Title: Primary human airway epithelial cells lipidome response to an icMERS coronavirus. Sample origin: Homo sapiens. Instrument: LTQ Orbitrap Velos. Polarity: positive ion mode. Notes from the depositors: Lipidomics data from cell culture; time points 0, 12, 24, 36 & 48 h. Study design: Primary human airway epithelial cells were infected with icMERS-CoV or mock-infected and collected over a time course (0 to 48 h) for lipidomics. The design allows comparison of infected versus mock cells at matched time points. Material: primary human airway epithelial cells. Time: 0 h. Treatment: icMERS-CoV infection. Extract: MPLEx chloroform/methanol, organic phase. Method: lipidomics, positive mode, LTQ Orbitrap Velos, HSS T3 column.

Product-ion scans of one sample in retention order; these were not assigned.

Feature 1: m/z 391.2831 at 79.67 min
"ProductMz","Height"
"71.1043","16"
"113.0940","37"
"149.0412","100"
"167.0483","20"
"261.1111","18"
"279.1884","95"

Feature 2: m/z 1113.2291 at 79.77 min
"ProductMz","Height"
"275.2782","7"
"478.6789","10"
"562.6821","5"
"565.8543","6"
"766.0255","5"
"788.5588","8"
"846.2305","5"
"857.0792","9"
"860.8744","10"
"911.9047","8"
"1051.7477","8"
"1053.8887","16"
"1055.3230","10"
"1070.7115","7"
"1082.3866","9"
"1087.3846","7"
"1095.4790","100"
"1096.2383","9"

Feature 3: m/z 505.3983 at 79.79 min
"ProductMz","Height"
"283.1713","27"
"343.2282","16"
"355.1656","23"
"391.1192","11"
"412.9974","13"
"420.0399","19"
"421.0777","19"
"445.3745","44"
"446.2267","19"
"447.3399","41"
"461.5252","11"
"463.0007","21"
"469.4162","13"
"475.4305","15"
"486.8812","13"
"487.5185","100"
"488.3418","41"
"496.7699","35"

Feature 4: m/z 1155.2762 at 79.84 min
"ProductMz","Height"
"447.6550","21"
"634.7330","35"
"697.6143","45"
"731.7866","56"
"773.5310","46"
"839.7318","56"
"882.5839","23"
"985.5531","21"
"1011.8303","26"
"1012.4656","24"
"1095.4641","96"
"1101.0728","30"
"1111.2328","23"
"1120.6340","21"
"1125.0669","59"
"1130.7285","34"
"1137.3159","100"
"1140.3237","21"

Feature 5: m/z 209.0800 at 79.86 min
"ProductMz","Height"
"149.0536","79"
"152.1917","10"
"167.0511","55"
"181.2060","5"
"191.1157","100"

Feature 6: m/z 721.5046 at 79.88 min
"ProductMz","Height"
"437.4051","36"
"491.4314","27"
"566.8566","27"
"574.6611","26"
"575.7593","73"
"595.4229","100"
"606.6773","36"
"615.6367","31"
"636.1487","81"
"637.1603","47"
"661.6880","79"
"663.5015","29"
"679.6504","26"
"702.3973","32"
"703.2842","67"
"704.0304","80"
"704.7025","68"
"705.7161","44"

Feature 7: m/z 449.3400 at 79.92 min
"ProductMz","Height"
"141.1589","17"
"143.1784","11"
"289.3042","7"
"290.2397","24"
"291.1669","33"
"308.2655","8"
"309.2260","10"
"364.0151","9"
"365.0641","7"
"389.4083","28"
"391.2612","31"
"393.2646","10"
"403.4276","9"
"407.2981","8"
"413.3000","10"
"431.3430","100"
"432.2871","22"
"433.1019","14"

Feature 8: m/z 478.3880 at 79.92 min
"ProductMz","Height"
"263.9004","6"
"281.9120","4"
"304.9034","16"
"322.9141","30"
"360.8378","33"
"418.8556","9"
"419.8517","100"

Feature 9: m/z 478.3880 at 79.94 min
"ProductMz","Height"
"270.2014","7"
"336.2270","7"
"353.2960","8"
"357.3661","8"
"360.9226","7"
"389.9266","7"
"393.3261","16"
"394.1426","9"
"415.3266","8"
"417.8246","7"
"420.1395","31"
"420.9626","13"
"434.2175","6"
"437.1597","12"
"442.4393","24"
"460.4047","100"
"461.4733","85"
"462.3821","8"

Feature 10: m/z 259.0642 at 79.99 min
"ProductMz","Height"
"147.1091","6"
"156.9408","9"
"162.0693","81"
"171.1905","16"
"185.1436","73"
"199.1435","68"
"200.0923","23"
"201.2071","22"
"203.2454","12"
"214.0863","8"
"215.2687","11"
"217.2166","46"
"218.1206","7"
"224.2444","12"
"229.2271","14"
"240.2484","21"
"241.2650","100"
"242.2170","24"

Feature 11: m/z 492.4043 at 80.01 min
"ProductMz","Height"
"364.4290","14"
"404.2210","17"
"407.3207","42"
"415.2763","13"
"419.2914","17"
"429.3603","13"
"432.2717","38"
"433.2048","44"
"434.1989","34"
"447.4495","24"
"448.4311","16"
"450.5285","17"
"451.8448","33"
"456.2501","18"
"457.3704","13"
"474.4044","100"
"475.4706","49"
"483.9846","43"

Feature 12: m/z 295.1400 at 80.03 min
"ProductMz","Height"
"139.0634","5"
"179.1966","9"
"181.1936","22"
"182.1442","8"
"196.1993","18"
"197.0205","11"
"223.2094","9"
"238.2737","100"
"253.2518","5"
"259.2947","5"
"267.2977","8"
"277.2675","83"

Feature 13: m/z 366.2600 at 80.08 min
"ProductMz","Height"
"116.0946","29"
"134.8257","32"
"154.1204","100"
"157.9556","34"
"169.8074","30"
"234.7538","37"
"268.2999","56"
"276.8578","27"
"313.8242","37"
"338.0643","31"
"348.2137","43"

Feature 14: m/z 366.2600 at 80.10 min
"ProductMz","Height"
"225.2109","8"
"248.1117","7"
"252.2276","6"
"257.0925","7"
"281.2242","11"
"282.1925","8"
"306.2296","26"
"307.1813","10"
"308.2086","7"
"309.0947","19"
"320.3920","9"
"322.9101","7"
"324.3012","16"
"330.3307","17"
"338.3355","8"
"348.3600","100"
"349.2433","53"
"357.2614","6"

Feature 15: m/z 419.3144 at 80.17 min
"ProductMz","Height"
"71.0403","7"
"127.0949","53"
"148.9649","18"
"273.8726","4"
"275.1329","100"
"293.1712","30"
"359.1539","7"
"361.0804","6"
"377.0941","5"
"401.3964","18"
"402.2737","5"

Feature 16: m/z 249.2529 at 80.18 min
"ProductMz","Height"
"118.1224","37"
"132.1380","100"

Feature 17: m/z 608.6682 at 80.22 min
"ProductMz","Height"
"296.3536","17"
"352.4315","21"
"353.4106","5"
"552.5273","9"
"590.7859","100"
"591.7463","55"

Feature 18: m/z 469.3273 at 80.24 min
"ProductMz","Height"
"211.9155","7"
"213.1816","17"
"259.2040","7"
"329.3441","58"
"330.2255","9"
"339.2436","16"
"369.3726","7"
"381.3401","9"
"384.1512","9"
"385.2448","22"
"409.4768","67"
"410.3945","14"
"411.3696","23"
"434.4439","10"
"450.8530","22"
"451.4920","100"
"452.4792","69"
"461.1882","14"

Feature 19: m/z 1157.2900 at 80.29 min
"ProductMz","Height"
"493.3334","18"
"749.6378","36"
"763.7474","52"
"802.0841","34"
"829.9260","27"
"841.8590","37"
"863.2694","26"
"890.1498","27"
"905.0685","48"
"946.0616","16"
"962.9038","69"
"990.9729","70"
"991.7830","53"
"1030.0759","16"
"1106.2600","51"
"1130.3390","26"
"1139.2657","100"
"1140.0834","26"

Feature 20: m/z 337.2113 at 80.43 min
"ProductMz","Height"
"109.1155","6"
"179.1610","41"
"197.1785","6"
"199.1461","6"
"238.2370","8"
"249.3146","12"
"251.3115","5"
"253.0004","14"
"259.1902","9"
"263.2906","5"
"277.1820","31"
"279.0455","28"
"291.2873","9"
"295.2529","8"
"301.3539","10"
"319.3572","100"
"320.2082","30"
"328.3480","5"

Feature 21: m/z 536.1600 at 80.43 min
"ProductMz","Height"
"149.0445","40"
"167.0549","16"
"221.0837","8"
"223.0629","9"
"239.0944","6"
"281.0503","54"
"299.0609","100"
"320.9186","8"
"341.0165","7"
"344.9759","14"
"358.8426","5"
"359.0274","16"
"415.0352","50"
"417.8557","27"
"451.8611","7"
"476.7573","12"
"476.8687","53"
"503.1065","9"

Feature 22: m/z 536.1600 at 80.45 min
"ProductMz","Height"
"281.0785","23"
"477.0287","4"
"503.1740","39"
"519.1559","100"

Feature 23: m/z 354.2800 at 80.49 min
"ProductMz","Height"
"103.0816","100"
"118.0896","39"
"175.0997","63"
"336.4005","7"
"337.2726","34"

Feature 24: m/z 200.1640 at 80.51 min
"ProductMz","Height"
"120.9608","6"
"138.1264","7"
"139.1226","100"
"140.1261","73"
"142.9800","8"
"157.9794","8"
"174.8900","7"

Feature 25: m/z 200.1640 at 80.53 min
"ProductMz","Height"
"139.0991","12"
"140.0824","28"
"158.0792","100"
"182.1185","6"

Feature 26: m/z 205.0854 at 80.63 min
"ProductMz","Height"
"105.1443","16"
"107.1037","9"
"109.1212","4"
"129.1093","4"
"135.1793","6"
"145.1609","27"
"146.8270","46"
"148.1314","10"
"149.1036","100"
"156.1798","5"
"163.0494","92"
"164.1976","25"
"187.2314","58"
"188.1321","43"

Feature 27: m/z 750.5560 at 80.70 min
"ProductMz","Height"
"361.4094","18"
"387.1430","23"
"390.4410","66"
"482.1619","18"
"565.6807","15"
"626.6654","25"
"652.8955","30"
"665.5077","56"
"666.4453","20"
"676.6444","15"
"687.5038","17"
"690.9429","22"
"691.9528","40"
"692.7205","18"
"707.6017","69"
"715.1155","26"
"732.6622","100"
"733.6938","26"

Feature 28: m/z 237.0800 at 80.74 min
"ProductMz","Height"
"116.9679","36"
"195.0359","100"
"237.0827","12"

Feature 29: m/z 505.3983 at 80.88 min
"ProductMz","Height"
"283.1547","12"
"343.2660","15"
"376.1124","8"
"406.4023","10"
"417.2424","10"
"420.0850","24"
"421.0942","10"
"431.3813","8"
"444.2474","8"
"445.2979","33"
"446.1606","8"
"447.3221","27"
"459.5638","10"
"463.3702","24"
"487.4409","100"
"488.4678","17"
"496.5332","11"
"497.2004","36"

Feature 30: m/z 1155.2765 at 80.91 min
"ProductMz","Height"
"285.2520","17"
"290.1512","10"
"564.8381","10"
"579.2387","17"
"590.7600","16"
"606.8004","15"
"840.8961","9"
"902.3738","25"
"938.7928","9"
"969.0278","13"
"985.8324","11"
"1039.7081","10"
"1052.0488","12"
"1081.9984","13"
"1095.4902","13"
"1113.3104","25"
"1128.1068","11"
"1137.1367","100"

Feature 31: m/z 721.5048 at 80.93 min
"ProductMz","Height"
"184.0967","17"
"499.1099","14"
"575.4482","14"
"580.6392","20"
"595.4426","68"
"596.4120","14"
"606.7483","29"
"645.9469","13"
"659.1224","11"
"661.1100","14"
"663.1691","26"
"677.4673","18"
"678.4285","15"
"685.6975","23"
"702.8469","29"
"703.7759","100"
"704.7319","26"
"705.5674","14"

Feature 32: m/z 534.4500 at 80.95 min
"ProductMz","Height"
"253.3037","9"
"313.2760","8"
"388.2168","16"
"394.3559","8"
"420.2957","8"
"429.3269","9"
"449.2239","24"
"473.7652","20"
"474.7523","53"
"476.3190","24"
"490.3492","17"
"492.5419","8"
"496.5286","8"
"498.4627","9"
"504.2620","10"
"516.4900","100"
"517.3782","51"
"518.4874","12"

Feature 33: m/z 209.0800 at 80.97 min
"ProductMz","Height"
"149.0171","84"
"152.1939","11"
"166.9625","52"
"181.1201","5"
"191.0361","100"
"192.0578","6"

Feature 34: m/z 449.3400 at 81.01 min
"ProductMz","Height"
"141.1574","8"
"142.1503","12"
"261.2147","6"
"289.1282","9"
"290.1891","8"
"291.2424","13"
"308.2515","6"
"364.3362","14"
"365.0736","10"
"387.1408","5"
"389.3832","15"
"390.1400","6"
"391.3218","18"
"403.3514","8"
"405.3390","11"
"431.4158","100"
"432.4214","28"
"433.3153","9"

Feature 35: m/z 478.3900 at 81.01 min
"ProductMz","Height"
"167.9937","6"
"263.9021","4"
"304.9038","16"
"322.9141","31"
"360.8382","31"
"418.8545","10"
"419.8514","100"
"478.3935","7"

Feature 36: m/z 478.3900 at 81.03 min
"ProductMz","Height"
"362.3637","12"
"374.4588","17"
"393.2700","27"
"394.0495","11"
"401.4355","12"
"406.0365","16"
"417.6831","20"
"419.4711","44"
"420.3686","29"
"421.3739","21"
"432.5208","15"
"435.4042","13"
"437.2069","14"
"442.3410","25"
"443.5181","12"
"459.7853","40"
"460.4912","100"
"461.3863","99"

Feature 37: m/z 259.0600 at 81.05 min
"ProductMz","Height"
"153.1321","9"
"159.1509","13"
"162.1262","93"
"171.1961","10"
"185.1750","38"
"199.2013","87"
"200.1994","20"
"201.0901","14"
"202.1525","9"
"215.1468","13"
"217.1385","49"
"224.2171","19"
"229.1659","16"
"230.2787","9"
"231.2331","10"
"240.1362","16"
"241.0847","100"
"242.1806","58"

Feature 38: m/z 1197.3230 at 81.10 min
"ProductMz","Height"
"558.5708","45"
"601.6951","29"
"664.9769","31"
"709.7668","19"
"875.5973","28"
"907.8137","67"
"939.0087","28"
"1001.0182","24"
"1028.7869","36"
"1043.4314","59"
"1112.9607","78"
"1121.4104","43"
"1137.5809","100"
"1153.2998","93"
"1165.2944","48"
"1169.2188","68"
"1179.3492","89"
"1180.4526","39"

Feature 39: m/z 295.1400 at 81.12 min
"ProductMz","Height"
"140.1575","26"
"141.1525","8"
"178.1475","6"
"179.1311","10"
"181.1999","26"
"183.1813","8"
"196.2234","15"
"211.2552","7"
"235.2224","8"
"237.1651","13"
"238.2113","100"
"249.3069","5"
"252.2758","9"
"253.2387","11"
"262.0028","6"
"263.3123","6"
"277.1952","72"
"278.2975","51"

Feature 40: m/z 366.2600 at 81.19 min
"ProductMz","Height"
"104.1410","33"
"147.8964","37"
"154.1196","100"
"208.1608","37"
"268.2961","83"
"281.1164","63"
"288.1524","34"
"359.8192","36"

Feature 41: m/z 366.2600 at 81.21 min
"ProductMz","Height"
"142.1058","9"
"154.1012","17"
"225.1902","7"
"239.0441","7"
"279.1572","13"
"281.0947","30"
"293.3005","11"
"294.3340","10"
"304.1770","12"
"306.0517","31"
"307.1486","24"
"308.1426","23"
"309.2268","13"
"324.2012","11"
"325.0736","15"
"336.2644","9"
"348.3116","100"
"349.2401","35"

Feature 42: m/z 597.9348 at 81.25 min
"ProductMz","Height"
"355.2923","21"
"369.3033","12"
"398.4151","12"
"454.2265","14"
"493.5680","14"
"513.0634","31"
"526.6017","13"
"535.5876","13"
"537.6390","39"
"538.6192","33"
"539.6537","27"
"549.3561","13"
"554.1807","19"
"556.4828","13"
"562.3451","17"
"579.4495","35"
"580.5266","100"
"581.5691","96"

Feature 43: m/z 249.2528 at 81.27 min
"ProductMz","Height"
"118.1225","37"
"132.1381","100"

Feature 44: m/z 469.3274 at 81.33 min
"ProductMz","Height"
"213.2010","19"
"329.3695","61"
"341.3927","7"
"365.2657","6"
"367.2948","8"
"384.1631","9"
"385.2348","25"
"395.4066","10"
"397.3744","9"
"409.2631","69"
"410.4849","19"
"411.3280","25"
"426.2759","7"
"427.4597","33"
"450.8524","10"
"451.4779","100"
"452.4366","54"
"461.0484","12"

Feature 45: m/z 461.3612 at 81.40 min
"ProductMz","Height"
"149.0591","15"
"289.1581","100"
"303.2854","68"
"307.2387","32"
"319.3231","7"
"321.3106","33"
"329.3115","14"
"345.2002","13"
"376.1151","12"
"377.1660","20"
"387.4208","12"
"401.2940","27"
"402.2557","16"
"403.2969","63"
"404.3402","9"
"443.4492","67"
"444.3617","40"
"452.6934","12"

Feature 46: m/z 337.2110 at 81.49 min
"ProductMz","Height"
"123.1417","7"
"179.1743","17"
"209.2051","9"
"223.1711","8"
"231.2937","9"
"249.2006","9"
"251.2838","10"
"252.0127","9"
"254.2354","7"
"271.3351","10"
"277.3244","43"
"278.2282","11"
"279.2133","23"
"293.3317","10"
"295.1826","24"
"301.3715","15"
"319.3414","100"
"320.1868","11"

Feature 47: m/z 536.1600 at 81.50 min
"ProductMz","Height"
"149.0445","54"
"167.0550","21"
"221.0838","11"
"223.0629","9"
"239.0944","7"
"281.0504","54"
"299.0609","100"
"302.9082","8"
"320.9183","13"
"322.9138","8"
"341.0168","7"
"344.9754","28"
"358.8429","14"
"359.0274","15"
"415.0355","33"
"417.8557","49"
"476.7573","11"
"476.8686","29"

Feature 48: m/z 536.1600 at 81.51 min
"ProductMz","Height"
"281.0018","24"
"503.1385","39"
"517.5557","4"
"519.1462","100"

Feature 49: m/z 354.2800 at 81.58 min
"ProductMz","Height"
"103.0838","100"
"118.0679","48"
"175.0864","69"
"336.2496","8"
"337.2508","37"

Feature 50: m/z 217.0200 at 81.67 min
"ProductMz","Height"
"155.1384","9"
"157.0930","100"
"158.0993","18"
"160.2026","6"
"173.2154","15"
"175.1581","6"
"176.1135","38"
"199.1994","41"
"200.2238","11"

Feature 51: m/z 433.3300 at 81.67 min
"ProductMz","Height"
"98.9841","100"
"123.1165","5"
"149.0229","14"
"154.1199","9"
"197.0772","4"
"207.8707","4"
"208.9525","22"
"210.9497","24"
"320.9184","5"
"322.9118","4"

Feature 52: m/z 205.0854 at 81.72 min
"ProductMz","Height"
"103.0811","4"
"113.0611","4"
"123.0200","6"
"130.1556","5"
"141.0651","4"
"146.9565","14"
"149.0348","98"
"149.9911","7"
"162.9823","100"
"163.9720","47"
"187.1019","63"
"188.1241","31"

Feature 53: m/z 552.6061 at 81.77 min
"ProductMz","Height"
"296.3635","46"
"300.2917","6"
"313.1938","7"
"492.4708","4"
"493.7038","7"
"494.5468","4"
"496.4467","16"
"534.6921","100"
"535.6556","60"

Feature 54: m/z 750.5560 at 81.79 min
"ProductMz","Height"
"387.0620","15"
"390.4792","44"
"522.4457","14"
"587.6588","13"
"616.3785","13"
"626.7123","40"
"652.8130","30"
"663.4784","17"
"665.2817","37"
"666.1890","17"
"690.6674","39"
"691.5660","17"
"692.6611","39"
"707.6158","96"
"708.9188","20"
"732.7324","100"
"733.6560","55"
"741.3920","18"

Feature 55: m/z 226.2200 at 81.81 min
"ProductMz","Height"
"100.1081","18"
"124.1510","9"
"138.1390","6"
"140.0862","5"
"141.1733","10"
"143.1444","5"
"150.1870","20"
"164.1149","8"
"166.1226","96"
"167.1673","66"
"168.0582","18"
"169.1397","11"
"182.1986","5"
"184.1655","33"
"184.9969","18"
"192.2411","6"
"208.1414","100"
"209.1208","32"

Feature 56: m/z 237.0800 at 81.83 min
"ProductMz","Height"
"116.9679","36"
"195.0359","100"
"237.0827","13"

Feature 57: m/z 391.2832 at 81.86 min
"ProductMz","Height"
"113.0666","32"
"148.9885","94"
"166.9954","23"
"261.0316","20"
"279.1188","100"

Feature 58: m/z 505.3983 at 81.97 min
"ProductMz","Height"
"252.1098","7"
"325.3083","9"
"343.2521","7"
"355.1777","14"
"357.2717","10"
"363.8915","7"
"388.2136","8"
"420.2283","16"
"421.0224","11"
"445.3452","20"
"446.5214","12"
"447.4672","26"
"463.3044","10"
"469.3630","12"
"487.4653","100"
"488.4032","31"
"489.2683","7"
"496.9863","35"

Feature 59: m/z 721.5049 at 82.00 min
"ProductMz","Height"
"184.1883","14"
"574.6209","13"
"575.7485","12"
"580.8030","12"
"595.5710","41"
"606.8724","18"
"617.5657","14"
"636.2787","15"
"660.3573","12"
"661.1597","32"
"661.9875","16"
"662.8600","25"
"663.5436","14"
"677.6443","15"
"686.7103","12"
"702.7889","42"
"703.7146","100"
"704.6488","48"

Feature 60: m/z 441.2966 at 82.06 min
"ProductMz","Height"
"129.0717","20"
"185.0966","26"
"213.2495","20"
"283.2887","12"
"315.3520","48"
"349.2162","9"
"353.4031","11"
"355.9756","14"
"357.2614","32"
"363.1429","9"
"381.4161","100"
"382.2955","21"
"383.2371","24"
"399.4396","22"
"405.4621","19"
"413.4113","11"
"423.2719","95"
"424.2418","47"

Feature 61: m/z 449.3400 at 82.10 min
"ProductMz","Height"
"141.1471","15"
"289.3439","7"
"290.3187","8"
"291.2643","22"
"293.2291","5"
"309.2578","23"
"337.3278","6"
"349.3745","16"
"350.9930","7"
"365.2022","10"
"389.3746","37"
"391.1983","18"
"392.3325","14"
"393.1830","5"
"413.4477","7"
"431.3385","100"
"432.3499","27"
"433.1931","12"

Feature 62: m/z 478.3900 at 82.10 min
"ProductMz","Height"
"304.9036","15"
"322.9141","36"
"360.8381","30"
"418.8552","10"
"419.8518","100"
"478.3940","6"

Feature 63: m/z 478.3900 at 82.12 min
"ProductMz","Height"
"349.3258","13"
"362.3638","12"
"375.3922","9"
"393.2022","12"
"394.0894","9"
"418.2235","54"
"419.1599","35"
"420.1443","45"
"421.2595","20"
"434.4574","16"
"436.3023","14"
"437.4031","17"
"442.3592","11"
"448.1673","10"
"459.7352","20"
"460.4390","100"
"461.4025","94"
"462.4383","12"

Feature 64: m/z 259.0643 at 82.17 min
"ProductMz","Height"
"98.1242","6"
"129.0876","7"
"162.1672","63"
"181.1732","10"
"185.1707","85"
"198.2246","60"
"199.1568","100"
"200.0646","8"
"202.2067","21"
"203.1555","11"
"213.0611","7"
"216.2209","13"
"217.2243","31"
"226.2607","14"
"230.2276","11"
"231.2704","10"
"241.2605","92"
"242.0252","37"

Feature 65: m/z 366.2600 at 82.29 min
"ProductMz","Height"
"93.9083","35"
"93.9341","38"
"95.0936","31"
"154.1198","100"
"255.1420","42"
"268.2985","69"
"281.1146","51"
"309.0094","42"

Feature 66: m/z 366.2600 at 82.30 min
"ProductMz","Height"
"195.2340","5"
"212.1919","7"
"227.2249","7"
"235.9748","9"
"248.2037","6"
"267.0270","8"
"281.2073","7"
"281.8719","6"
"292.7242","9"
"305.6678","7"
"306.2870","31"
"307.2990","22"
"308.1274","31"
"309.0793","18"
"324.1831","18"
"330.2853","11"
"348.1830","100"
"349.3566","47"

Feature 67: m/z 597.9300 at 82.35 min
"ProductMz","Height"
"255.2655","13"
"409.3803","13"
"472.5380","14"
"479.4345","19"
"484.9250","16"
"494.0038","21"
"512.9254","54"
"513.5732","28"
"524.3300","14"
"537.4864","29"
"538.4932","21"
"539.7047","28"
"540.3384","13"
"541.4797","11"
"555.3342","13"
"579.7499","55"
"580.6048","90"
"581.4988","100"

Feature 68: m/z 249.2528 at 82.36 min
"ProductMz","Height"
"118.1225","39"
"132.1381","100"

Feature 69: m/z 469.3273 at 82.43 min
"ProductMz","Height"
"213.0998","15"
"275.1453","8"
"321.3083","8"
"329.3127","35"
"339.1630","9"
"381.2760","10"
"385.2147","19"
"408.7731","12"
"409.4178","40"
"410.2785","15"
"411.3065","33"
"413.4767","8"
"427.3827","25"
"433.4569","14"
"434.1690","8"
"450.5258","27"
"451.4043","100"
"452.4084","74"

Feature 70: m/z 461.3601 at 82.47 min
"ProductMz","Height"
"85.0866","31"
"141.0891","77"
"149.1320","14"
"255.1364","16"
"289.2325","79"
"303.1780","85"
"307.2953","66"
"321.2749","31"
"355.1746","14"
"376.0583","13"
"401.2239","36"
"402.1425","15"
"403.2185","57"
"419.2479","22"
"429.3903","12"
"443.3447","100"
"444.2529","31"
"453.1373","21"

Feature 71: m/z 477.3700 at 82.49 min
"ProductMz","Height"
"269.2001","7"
"335.2267","8"
"378.0698","7"
"392.2136","13"
"395.2437","7"
"403.2378","16"
"417.3145","27"
"418.4373","17"
"419.3049","31"
"420.4230","19"
"421.3456","7"
"435.3483","11"
"441.3348","11"
"443.4911","10"
"459.4481","100"
"460.3599","92"
"461.2951","7"
"468.8456","13"

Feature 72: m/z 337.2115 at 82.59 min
"ProductMz","Height"
"162.0158","10"
"175.1337","6"
"179.0024","30"
"219.1668","8"
"237.1924","12"
"238.2534","12"
"249.1721","17"
"255.1383","6"
"264.0041","6"
"273.2824","5"
"277.2268","35"
"277.9468","7"
"279.1112","25"
"291.3401","22"
"295.2111","12"
"301.3031","11"
"319.2400","100"
"320.2309","31"

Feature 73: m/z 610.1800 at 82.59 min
"ProductMz","Height"
"149.0446","22"
"167.0551","10"
"221.0840","32"
"239.0946","22"
"281.0506","15"
"285.0091","48"
"296.3305","15"
"297.3341","16"
"299.0611","27"
"344.9764","9"
"352.3925","11"
"353.3966","17"
"355.0694","100"
"400.9839","13"
"415.0353","10"
"418.9946","11"
"591.6618","21"

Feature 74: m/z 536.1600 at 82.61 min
"ProductMz","Height"
"149.0446","35"
"167.0551","14"
"221.0839","8"
"223.0630","9"
"281.0505","52"
"299.0610","100"
"320.9185","9"
"322.9148","5"
"341.0164","6"
"344.9756","12"
"359.0276","17"
"415.0357","52"
"417.8561","27"
"434.8581","6"
"451.8613","7"
"476.7582","15"
"476.8691","61"
"503.1067","11"
